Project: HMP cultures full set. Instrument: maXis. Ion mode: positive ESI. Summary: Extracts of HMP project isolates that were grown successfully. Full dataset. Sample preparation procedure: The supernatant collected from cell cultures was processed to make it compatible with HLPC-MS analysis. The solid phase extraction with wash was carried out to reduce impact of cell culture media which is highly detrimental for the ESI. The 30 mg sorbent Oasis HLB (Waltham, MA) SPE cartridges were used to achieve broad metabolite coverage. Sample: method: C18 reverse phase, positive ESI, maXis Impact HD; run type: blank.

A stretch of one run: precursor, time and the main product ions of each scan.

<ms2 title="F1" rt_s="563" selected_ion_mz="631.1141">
<mz_values>109.101 123.039 146.950 171.979 207.031 216.008 223.083 227.037 244.053 245.103 285.013 295.150 341.017 355.074 358.052 419.977 422.986 475.007 477.004 542.919 564.947 628.461 629.176 629.207 629.259 629.436 629.560 631.113</mz_values>
<intensity_values>5 1 2 1 4 2 2 2 1 1 1 1 1 1 1 1 2 1 2 1 1 1 2 5 1 1 3 100</intensity_values>
</ms2>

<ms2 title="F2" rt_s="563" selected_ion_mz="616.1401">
<mz_values>91.058 147.065 149.044 167.054 221.084 239.095 240.095 241.092 242.089 268.995 285.010 286.012 287.008 288.008 299.060 300.061 301.060 302.058 355.068 356.071 357.067 358.069 359.066 404.968 418.033 613.184 614.180 616.140</mz_values>
<intensity_values>6 8 14 7 7 13 12 14 10 12 8 9 15 8 10 13 21 11 19 29 53 49 19 7 7 14 9 100</intensity_values>
</ms2>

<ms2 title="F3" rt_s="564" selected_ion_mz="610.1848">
<mz_values>147.065 149.045 167.056 221.084 225.043 239.095 240.096 266.999 268.979 281.051 285.010 286.009 299.061 300.062 344.976 355.070 356.070 357.068 371.101 400.985 415.036 418.996 489.056 577.126 610.184</mz_values>
<intensity_values>8 13 9 13 5 30 7 10 6 10 18 4 28 9 4 100 34 16 5 6 9 7 6 5 13</intensity_values>
</ms2>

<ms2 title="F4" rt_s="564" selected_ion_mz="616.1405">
<mz_values>147.064 149.044 168.053 222.082 223.080 225.042 239.096 240.094 241.092 268.996 283.051 285.012 287.008 299.063 300.062 301.061 302.059 355.070 356.071 357.067 358.068 359.066 417.038 420.992 492.054 613.184 614.185 616.140</mz_values>
<intensity_values>5 11 5 5 5 5 10 6 8 5 6 5 11 6 7 9 7 13 16 40 28 8 5 5 5 8 5 100</intensity_values>
</ms2>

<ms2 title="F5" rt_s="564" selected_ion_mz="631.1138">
<mz_values>125.082 149.041 225.046 244.058 281.058 293.085 305.169 327.317 349.167 356.078 385.236 409.186 416.241 459.345 485.102 486.397 538.030 572.327 611.417 625.693 625.835 626.633 627.242 628.597 629.217 629.245 629.584 631.116</mz_values>
<intensity_values>1 1 4 1 2 1 1 1 1 1 1 1 1 1 1 1 1 1 1 1 1 1 1 2 2 3 1 100</intensity_values>
</ms2>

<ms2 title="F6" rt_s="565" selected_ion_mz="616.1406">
<mz_values>149.045 151.043 167.056 169.050 221.083 225.043 239.095 240.096 241.093 268.997 283.048 285.010 286.010 287.007 299.062 300.062 301.061 302.062 346.976 355.068 356.070 357.067 358.068 359.065 403.985 613.187 614.181 616.140</mz_values>
<intensity_values>14 5 5 5 5 5 12 9 13 8 8 9 7 12 8 12 14 7 5 13 17 38 28 12 6 10 6 100</intensity_values>
</ms2>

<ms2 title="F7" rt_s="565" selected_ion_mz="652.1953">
<mz_values>91.057 147.067 149.045 167.054 221.084 225.044 239.094 240.095 266.999 267.998 268.979 281.051 283.033 285.010 286.010 287.008 299.062 300.060 344.974 355.070 356.071 357.069 371.104 400.982 402.965 415.039 418.995 489.054</mz_values>
<intensity_values>6 11 18 10 10 8 25 5 20 6 10 11 5 27 6 5 29 6 7 100 30 15 5 7 7 8 9 7</intensity_values>
</ms2>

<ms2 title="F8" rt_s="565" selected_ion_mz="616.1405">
<mz_values>147.064 149.044 167.055 222.087 223.083 239.094 240.097 241.092 268.995 283.049 285.012 286.012 287.008 288.006 299.061 300.062 301.062 302.061 355.070 356.070 357.066 358.068 359.064 418.036 421.997 613.180 614.184 616.140</mz_values>
<intensity_values>4 10 6 5 5 7 5 9 5 4 6 6 7 5 8 7 10 5 14 16 29 29 7 6 5 8 5 100</intensity_values>
</ms2>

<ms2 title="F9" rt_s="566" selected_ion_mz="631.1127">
<mz_values>109.101 124.085 162.145 190.901 196.960 207.177 221.084 223.060 263.100 267.005 278.115 295.942 299.863 309.086 343.003 345.961 359.056 362.024 384.955 409.012 416.988 429.295 527.081 528.000 531.117 626.777 629.199 631.113</mz_values>
<intensity_values>1 1 1 2 1 1 1 1 1 1 1 1 1 1 1 1 1 1 1 1 1 1 1 1 1 1 1 100</intensity_values>
</ms2>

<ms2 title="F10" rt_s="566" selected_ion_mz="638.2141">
<mz_values>80.947 141.991 149.046 173.988 181.940 209.020 226.044 228.970 240.109 281.047 326.974 327.974 345.971 356.072 382.188 400.986 416.029 418.988 419.141 435.029 489.055 490.045 506.054 534.969 634.387 635.112 636.086 636.134</mz_values>
<intensity_values>9 8 11 9 8 10 13 10 9 16 17 8 11 9 8 18 8 9 11 11 13 9 12 11 9 100 17 25</intensity_values>
</ms2>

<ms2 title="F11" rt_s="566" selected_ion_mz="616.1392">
<mz_values>147.065 149.045 221.085 223.081 239.095 240.096 241.091 266.998 267.996 268.992 283.044 286.009 287.008 288.006 299.064 300.058 301.059 302.059 355.067 356.071 357.067 358.067 359.067 421.998 492.057 613.180 614.182 616.139</mz_values>
<intensity_values>5 8 5 5 9 7 10 6 4 5 5 4 11 6 9 9 13 7 11 20 34 32 9 5 6 9 6 100</intensity_values>
</ms2>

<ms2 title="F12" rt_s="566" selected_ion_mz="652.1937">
<mz_values>147.065 149.044 167.055 221.083 225.042 239.095 240.098 266.998 267.999 268.978 281.048 283.028 285.008 286.010 287.002 299.059 300.061 326.968 344.975 355.069 356.070 357.066 371.099 400.982 402.965 415.035 418.992 489.056</mz_values>
<intensity_values>8 16 11 9 9 25 6 21 6 6 10 5 34 8 5 31 9 7 7 100 36 17 8 9 5 10 7 7</intensity_values>
</ms2>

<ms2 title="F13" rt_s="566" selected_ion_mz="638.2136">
<mz_values>149.043 167.047 178.144 191.003 209.019 216.981 218.956 225.039 257.064 268.992 285.011 297.085 299.062 344.974 355.071 356.074 359.026 360.030 374.087 415.037 418.988 443.222 476.005 489.043 594.898 635.108 636.108 636.405</mz_values>
<intensity_values>7 7 8 7 10 6 6 21 8 8 16 9 8 8 19 10 7 15 12 8 8 7 8 15 9 100 17 9</intensity_values>
</ms2>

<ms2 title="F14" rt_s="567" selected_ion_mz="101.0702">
<mz_values>98.006 101.070</mz_values>
<intensity_values>7 100</intensity_values>
</ms2>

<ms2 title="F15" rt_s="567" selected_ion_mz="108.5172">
<mz_values>97.011</mz_values>
<intensity_values>100</intensity_values>
</ms2>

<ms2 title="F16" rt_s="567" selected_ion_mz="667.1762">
<mz_values>91.056 149.045 167.054 207.033 223.061 225.044 226.048 239.095 240.096 266.999 268.995 281.050 283.029 285.016 286.010 299.061 300.066 341.015 355.067 356.069 359.025 360.028 361.027 371.101 415.035 429.091 430.093 431.087</mz_values>
<intensity_values>16 38 24 26 13 58 14 23 17 29 13 17 19 19 16 43 15 17 100 41 71 17 16 25 13 91 48 19</intensity_values>
</ms2>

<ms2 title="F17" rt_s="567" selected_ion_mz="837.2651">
<mz_values>91.058 149.042 207.030 223.061 225.043 226.045 265.021 266.999 268.988 281.050 285.009 286.004 297.080 299.059 300.063 327.978 355.065 356.075 359.027 361.051 371.099 372.098 373.095 445.118 834.220 835.187 835.264 837.270</mz_values>
<intensity_values>7 9 14 17 49 13 9 18 10 10 30 7 11 29 17 6 13 12 12 7 29 15 8 19 7 11 16 100</intensity_values>
</ms2>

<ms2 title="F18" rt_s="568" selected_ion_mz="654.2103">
<mz_values>149.043 167.054 207.030 221.084 223.062 225.043 239.092 240.095 266.999 268.001 281.051 285.009 297.083 298.081 299.063 300.068 301.060 344.975 355.070 356.068 357.067 358.066 359.027 371.100 373.091 415.036 577.120 654.217</mz_values>
<intensity_values>8 7 9 7 34 25 13 5 9 5 18 14 31 7 42 12 12 5 100 39 19 6 7 13 7 9 6 5</intensity_values>
</ms2>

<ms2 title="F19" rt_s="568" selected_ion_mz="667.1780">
<mz_values>91.057 149.045 150.047 167.058 207.034 221.085 223.066 225.042 239.096 266.999 281.051 285.006 299.062 300.065 341.016 344.974 355.071 356.072 357.075 359.029 360.030 402.974 415.028 418.993 429.092 430.087 431.092 432.079</mz_values>
<intensity_values>21 29 11 27 20 22 21 39 39 43 16 18 33 12 13 25 100 34 11 66 25 10 10 17 72 35 23 10</intensity_values>
</ms2>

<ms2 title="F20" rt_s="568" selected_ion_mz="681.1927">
<mz_values>133.048 147.065 149.047 163.062 167.056 181.071 207.068 225.046 237.080 238.081 239.078 239.097 240.075 299.061 311.100 679.116</mz_values>
<intensity_values>4 4 4 14 8 13 5 8 100 13 8 6 5 9 4 5</intensity_values>
</ms2>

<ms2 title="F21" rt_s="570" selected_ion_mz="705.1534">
<mz_values>80.947 167.052 198.930 221.083 223.057 224.065 225.034 237.081 238.082 239.077 240.075 240.089 299.078 301.068 348.978 355.068 359.032 360.037 361.038 401.981 419.025 429.092 430.087 431.087 432.086 532.995 703.197 705.157</mz_values>
<intensity_values>3 3 3 4 4 3 7 57 11 14 3 3 4 3 3 7 5 5 5 3 3 6 5 5 5 3 17 100</intensity_values>
</ms2>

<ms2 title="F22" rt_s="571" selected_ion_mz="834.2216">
<mz_values>207.033 209.014 223.064 224.063 225.043 226.044 265.019 266.999 281.051 282.053 283.033 285.010 286.009 297.083 299.062 300.061 301.058 355.070 356.070 357.071 359.028 371.101 372.103 373.098 429.089 430.090 445.120 446.121</mz_values>
<intensity_values>24 7 40 10 63 12 10 28 32 8 13 41 9 18 75 16 9 62 20 8 17 100 27 15 18 8 26 11</intensity_values>
</ms2>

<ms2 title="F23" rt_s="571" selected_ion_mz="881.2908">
<mz_values>149.046 167.055 223.066 225.044 240.103 267.004 281.055 285.008 299.063 355.069 356.064 357.079 359.025 361.032 371.102 372.103 373.110 374.102 429.091 445.129 446.120 447.126 476.024 877.292 878.293 879.232 879.270 881.288</mz_values>
<intensity_values>13 6 17 25 5 10 11 28 9 27 17 5 6 7 35 18 6 7 15 12 6 8 6 8 14 10 15 100</intensity_values>
</ms2>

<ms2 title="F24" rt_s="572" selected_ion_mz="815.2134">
<mz_values>91.057 147.065 149.044 167.056 207.032 221.085 225.042 226.043 239.095 240.097 265.018 267.000 268.980 281.051 283.032 285.009 299.062 300.063 301.060 326.967 344.978 355.069 356.069 357.069 359.028 415.035 429.090 503.108</mz_values>
<intensity_values>6 18 32 19 6 20 27 6 48 7 6 16 7 26 10 22 61 15 8 6 10 100 28 13 14 12 17 7</intensity_values>
</ms2>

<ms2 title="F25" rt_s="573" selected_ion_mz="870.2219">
<mz_values>149.045 167.055 223.063 225.044 227.040 237.080 238.080 239.077 267.000 281.052 285.009 286.010 287.007 299.063 300.061 301.059 355.068 356.072 357.068 359.028 371.101 372.105 373.098 374.096 431.086 445.121 447.116 870.222</mz_values>
<intensity_values>9 7 14 15 7 44 23 23 11 13 16 9 7 26 13 14 26 18 21 9 23 12 26 8 7 8 12 100</intensity_values>
</ms2>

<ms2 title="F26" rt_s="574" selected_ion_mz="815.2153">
<mz_values>147.065 149.045 167.055 207.033 221.085 225.043 239.095 240.096 267.000 281.051 285.010 295.103 299.062 300.063 301.061 344.977 355.071 356.070 357.069 359.029 373.081 415.037 416.037 429.089 430.089 503.109 504.110</mz_values>
<intensity_values>9 16 11 4 17 15 37 8 7 16 11 5 50 13 6 6 100 32 17 13 6 13 5 14 6 8 4</intensity_values>
</ms2>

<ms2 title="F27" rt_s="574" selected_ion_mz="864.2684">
<mz_values>149.044 207.032 207.068 223.064 225.043 237.079 238.081 239.085 266.999 281.051 283.032 285.010 297.082 299.061 300.063 341.017 355.070 356.071 357.069 359.029 360.027 371.101 372.103 373.099 429.088 445.120 446.122 503.107</mz_values>
<intensity_values>15 16 8 28 34 100 19 10 23 23 10 26 11 49 12 8 65 19 10 18 8 68 22 16 22 32 11 8</intensity_values>
</ms2>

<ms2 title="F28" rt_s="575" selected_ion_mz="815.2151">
<mz_values>147.067 149.045 167.054 221.084 225.042 239.095 240.096 266.997 281.052 283.032 285.009 286.007 299.060 300.059 301.056 341.016 344.975 355.070 356.070 357.067 359.028 360.031 415.034 416.033 418.994 429.087 430.090 503.111</mz_values>
<intensity_values>16 42 16 17 35 33 9 21 20 7 35 9 68 18 12 7 12 100 30 20 18 9 15 7 9 17 8 8</intensity_values>
</ms2>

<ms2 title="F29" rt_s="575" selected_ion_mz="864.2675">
<mz_values>149.045 207.032 223.063 225.045 225.075 237.079 238.079 239.077 266.996 281.050 285.010 286.014 297.087 299.061 300.064 355.070 356.069 357.068 359.027 371.102 372.100 373.105 429.092 430.091 431.083 445.119 446.125 862.208</mz_values>
<intensity_values>18 13 16 34 10 100 19 11 17 24 22 13 16 61 15 63 31 17 22 91 26 10 21 13 13 38 22 10</intensity_values>
</ms2>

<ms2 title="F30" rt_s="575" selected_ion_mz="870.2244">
<mz_values>207.070 223.066 224.063 225.040 237.078 238.079 239.076 266.999 282.051 285.006 299.062 300.060 301.054 341.018 355.071 356.067 357.063 359.029 371.097 372.105 373.097 430.087 431.087 445.125 446.120 447.117 868.250 870.227</mz_values>
<intensity_values>12 14 9 11 42 12 11 13 10 9 18 14 11 9 36 28 18 15 13 14 9 9 11 9 11 9 9 100</intensity_values>
</ms2>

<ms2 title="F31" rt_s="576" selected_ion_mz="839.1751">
<mz_values>207.031 223.063 224.063 225.043 226.044 227.038 265.020 266.999 281.050 282.051 285.009 286.010 287.007 297.082 298.082 299.061 300.061 301.059 355.069 356.070 357.068 371.101 372.100 373.096 430.087 445.117 446.118 839.174</mz_values>
<intensity_values>5 8 5 14 7 4 4 5 7 4 6 4 3 5 3 15 9 6 10 9 6 20 16 13 3 3 3 100</intensity_values>
</ms2>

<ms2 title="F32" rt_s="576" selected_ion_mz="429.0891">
<mz_values>86.099 91.055 123.115 147.057 147.085 149.043 150.046 167.056 178.965 225.047 228.116 256.945 268.997 270.990 282.998 285.013 308.957 326.981 331.958 343.007 344.973 359.028 360.026 361.041 396.016 411.909 427.242 429.086</mz_values>
<intensity_values>10 22 12 7 10 49 18 71 12 17 10 10 12 7 9 7 8 7 8 9 21 100 15 16 9 7 8 33</intensity_values>
</ms2>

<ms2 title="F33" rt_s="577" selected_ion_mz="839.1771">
<mz_values>207.028 223.062 225.044 226.043 227.038 266.996 268.000 281.048 282.051 283.047 285.007 286.008 287.008 299.062 300.061 301.059 355.069 356.070 357.067 371.103 372.103 373.104 446.121 447.121 835.299 836.295 837.214 839.176</mz_values>
<intensity_values>6 9 23 4 5 10 6 5 4 5 11 5 4 22 10 5 16 12 11 22 15 16 4 4 9 5 11 100</intensity_values>
</ms2>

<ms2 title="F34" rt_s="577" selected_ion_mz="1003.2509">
<mz_values>149.044 207.030 223.063 225.043 226.043 266.998 267.996 281.052 285.008 286.010 299.061 300.062 341.017 355.069 356.071 357.070 359.031 360.029 371.100 372.103 373.100 429.090 430.091 445.122 446.120 447.118 503.114 1003.244</mz_values>
<intensity_values>12 7 18 22 11 11 8 17 24 10 33 12 7 31 16 9 14 9 40 24 13 14 8 16 16 8 7 100</intensity_values>
</ms2>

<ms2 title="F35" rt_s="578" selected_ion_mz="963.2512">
<mz_values>147.065 149.044 167.055 207.032 221.084 225.043 239.094 240.094 266.999 281.051 282.050 285.010 295.103 299.061 300.061 301.059 341.016 344.975 355.070 356.071 359.027 360.029 415.036 429.088 430.089 431.086 503.108 504.110</mz_values>
<intensity_values>20 40 22 14 32 49 60 12 13 34 9 13 14 100 25 14 11 10 60 17 43 11 11 58 23 14 40 16</intensity_values>
</ms2>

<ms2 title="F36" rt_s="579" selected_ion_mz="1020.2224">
<mz_values>147.067 149.044 167.054 207.029 221.083 225.041 226.046 239.092 240.096 266.999 281.049 283.041 285.014 295.105 299.062 300.066 341.016 344.979 355.069 356.068 359.031 361.026 429.085 430.086 503.107 504.101 1017.266 1020.221</mz_values>
<intensity_values>24 34 17 20 13 41 9 43 14 21 33 11 16 14 54 12 13 16 52 14 22 11 35 14 34 9 11 100</intensity_values>
</ms2>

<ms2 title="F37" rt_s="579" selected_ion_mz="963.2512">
<mz_values>147.065 149.044 167.055 207.032 221.084 225.043 239.094 240.095 266.999 281.050 282.051 285.010 295.102 299.061 300.062 301.059 341.018 344.977 355.069 356.070 357.067 359.029 415.037 429.088 430.090 431.086 503.106 504.106</mz_values>
<intensity_values>23 41 25 19 35 54 65 15 18 39 13 22 15 100 27 15 17 14 68 22 13 45 17 69 25 15 39 14</intensity_values>
</ms2>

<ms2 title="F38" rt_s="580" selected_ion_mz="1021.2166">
<mz_values>147.066 149.045 167.053 207.033 221.083 225.042 239.096 240.090 281.052 282.052 285.012 299.064 300.067 326.965 341.014 344.975 355.071 356.074 357.065 359.029 415.035 429.086 503.107 504.103 505.100 541.119 1019.214 1021.216</mz_values>
<intensity_values>30 35 13 12 18 33 53 9 24 10 19 56 14 12 12 15 66 11 14 26 14 51 29 11 9 13 100 89</intensity_values>
</ms2>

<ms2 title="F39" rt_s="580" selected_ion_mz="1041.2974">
<mz_values>91.056 149.044 167.055 223.065 225.045 239.096 267.000 268.980 281.049 283.029 285.012 286.013 299.061 300.064 341.017 355.070 356.072 357.069 359.027 361.024 371.100 372.102 429.090 430.094 445.118 446.120 503.108 504.108</mz_values>
<intensity_values>13 27 15 25 32 26 35 14 19 13 18 14 33 19 23 100 35 41 46 13 60 27 36 18 60 18 20 17</intensity_values>
</ms2>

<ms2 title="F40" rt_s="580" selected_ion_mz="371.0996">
<mz_values>77.001 91.059 121.102 153.021 169.038 228.994 240.931 250.968 251.966 254.946 265.021 267.003 268.984 281.052 283.031 284.040 285.010 286.007 287.006 299.064 299.098 355.069 355.118 356.011 356.074 357.081 369.153 369.240</mz_values>
<intensity_values>8 20 10 12 8 6 7 8 7 7 12 31 22 16 17 9 60 6 16 29 9 100 8 9 23 10 11 18</intensity_values>
</ms2>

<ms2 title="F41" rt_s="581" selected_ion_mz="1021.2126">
<mz_values>147.066 149.044 167.055 225.042 239.095 241.092 266.998 281.049 283.032 295.103 299.060 300.061 344.977 355.069 356.073 359.031 400.985 429.083 430.088 503.102 504.119 505.102 541.118 543.124 1017.289 1018.295 1019.217 1021.219</mz_values>
<intensity_values>17 17 11 38 41 10 11 13 9 9 39 13 12 35 24 14 10 29 11 30 14 13 23 10 16 11 100 68</intensity_values>
</ms2>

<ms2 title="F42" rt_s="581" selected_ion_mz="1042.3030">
<mz_values>147.065 149.044 167.054 221.088 225.045 226.044 239.096 267.000 268.989 281.052 283.025 285.011 297.074 299.061 300.062 355.066 356.075 357.066 359.026 360.022 361.021 371.099 372.102 429.085 430.084 431.084 445.123 503.112</mz_values>
<intensity_values>13 27 21 23 40 12 29 16 14 21 16 45 12 100 16 83 24 16 38 13 12 47 14 31 22 11 14 24</intensity_values>
</ms2>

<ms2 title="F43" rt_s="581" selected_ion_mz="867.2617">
<mz_values>147.063 167.057 168.062 191.005 207.033 221.081 225.045 240.107 265.018 281.053 283.033 299.062 300.059 301.055 341.020 355.069 356.068 357.071 359.046 360.030 371.105 373.095 459.989 503.109 863.318 864.316 865.301 867.260</mz_values>
<intensity_values>7 10 6 6 10 7 9 6 6 9 11 13 10 11 6 21 9 7 7 6 17 9 7 8 46 18 29 100</intensity_values>
</ms2>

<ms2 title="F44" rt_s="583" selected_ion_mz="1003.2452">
<mz_values>101.071 209.014 226.043 281.053 285.012 299.061 355.072 356.069 357.069 358.071 359.029 371.101 372.105 373.101 374.103 429.090 430.088 431.086 445.123 446.124 447.107 448.121 504.105 999.349 1000.314 1001.268 1001.297 1003.242</mz_values>
<intensity_values>32 5 9 9 7 12 26 15 8 5 5 42 18 16 5 9 5 5 14 14 8 5 7 5 7 7 7 100</intensity_values>
</ms2>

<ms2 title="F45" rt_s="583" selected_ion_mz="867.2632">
<mz_values>149.042 167.060 223.063 225.029 237.080 266.997 287.016 299.063 300.064 301.058 355.072 356.076 358.068 359.027 371.124 372.099 417.045 419.994 431.086 446.115 654.125 728.161 863.312 864.234 864.315 865.246 865.324 867.260</mz_values>
<intensity_values>5 9 8 6 7 6 6 19 11 6 7 6 7 9 7 7 6 6 6 5 10 5 23 6 19 14 26 100</intensity_values>
</ms2>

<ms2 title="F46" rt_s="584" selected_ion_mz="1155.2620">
<mz_values>1153.265 1155.260</mz_values>
<intensity_values>94 100</intensity_values>
</ms2>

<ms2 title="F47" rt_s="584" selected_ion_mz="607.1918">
<mz_values>147.065 149.044 167.054 221.082 225.043 239.095 266.997 268.973 281.051 285.007 299.060 300.061 326.967 344.975 345.980 355.070 356.070 357.069 400.980 401.988 402.963 415.035 416.033 418.994 419.996 420.990 489.056 491.054</mz_values>
<intensity_values>14 24 19 10 9 28 14 9 7 25 37 9 12 19 8 100 22 14 24 12 11 24 8 28 11 13 30 7</intensity_values>
</ms2>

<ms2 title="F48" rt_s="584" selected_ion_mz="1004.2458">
<mz_values>101.070 147.062 215.010 225.041 227.041 267.003 281.051 282.054 285.010 299.066 300.064 355.066 356.072 357.066 359.031 371.102 372.104 373.099 433.093 445.109 446.116 447.118 1000.298 1001.262 1002.223 1002.272 1002.330 1004.247</mz_values>
<intensity_values>47 6 6 10 6 13 7 13 20 12 6 16 6 6 15 13 12 10 5 5 7 6 10 6 6 9 8 100</intensity_values>
</ms2>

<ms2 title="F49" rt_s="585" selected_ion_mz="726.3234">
<mz_values>149.043 223.061 225.043 239.095 266.999 281.055 326.964 327.968 344.975 345.979 359.029 384.962 400.984 401.983 402.963 415.036 416.036 418.996 419.994 489.057 490.057 491.051 492.063 495.274 505.084 506.085 507.076 671.218</mz_values>
<intensity_values>18 12 12 17 12 15 59 14 56 26 12 14 52 23 12 68 17 36 28 100 38 21 12 13 56 26 13 12</intensity_values>
</ms2>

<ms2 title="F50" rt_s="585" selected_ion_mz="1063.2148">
<mz_values>101.071 149.041 168.050 223.055 282.056 286.010 299.063 300.060 301.062 355.073 357.061 359.025 360.037 373.099 429.083 505.084 566.082 581.099 655.123 1003.241 1004.230 1005.240 1059.271 1059.322 1060.259 1061.269 1061.342 1063.211</mz_values>
<intensity_values>6 8 5 6 4 4 10 4 6 11 7 4 4 5 7 5 4 4 6 8 8 8 11 7 19 23 4 100</intensity_values>
</ms2>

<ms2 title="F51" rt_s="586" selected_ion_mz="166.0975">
<mz_values>80.949 83.059 86.069 107.059 108.047 123.086 124.085 125.079 125.102 126.081 139.081 147.089 148.062 148.082 150.072 150.099 152.956 166.099</mz_values>
<intensity_values>4 8 7 8 9 13 75 36 20 8 8 6 12 6 14 9 9 100</intensity_values>
</ms2>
